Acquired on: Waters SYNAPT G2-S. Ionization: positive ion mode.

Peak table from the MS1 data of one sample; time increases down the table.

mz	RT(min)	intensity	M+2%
335.108	8.03	3.5e2	-
621.401	8.03	3.1e2	-
216.171	8.09	1.1e3	-
125.026	8.09	1.0e3	-
227.222	8.09	9.8e2	-
278.953	8.09	9.3e2	-
352.887	8.09	5.8e2	-
368.860	8.09	5.7e2	-
314.183	8.09	4.2e2	-
467.245	8.09	3.5e2	-
376.931	8.17	1.0e3	-
331.155	8.17	8.5e2	-
204.102	8.17	7.4e2	-
172.134	8.17	4.9e2	-
234.170	8.17	4.8e2	-
436.941	8.17	4.8e2	-
254.187	8.17	3.4e2	-
240.270	8.23	9.9e2	-
243.217	8.23	9.7e2	-
191.138	8.23	6.9e2	-
253.189	8.23	6.4e2	-
788.599	8.23	5.6e2	-
400.892	8.23	5.2e2	-
428.248	8.23	5.2e2	-
335.168	8.23	4.8e2	-
266.157	8.23	4.2e2	-
257.195	8.23	3.9e2	-
133.063	8.23	3.7e2	-
158.012	8.23	2.9e2	-
178.873	8.29	1.2e3	-
338.967	8.29	1.1e3	-
213.207	8.29	9.2e2	-
360.956	8.29	9.1e2	-
262.980	8.29	7.1e2	-
162.900	8.29	5.5e2	-
384.222	8.29	5.5e2	-
104.993	8.29	5.5e2	-
214.038	8.29	5.3e2	-
379.194	8.29	5.1e2	-
223.192	8.29	4.2e2	-
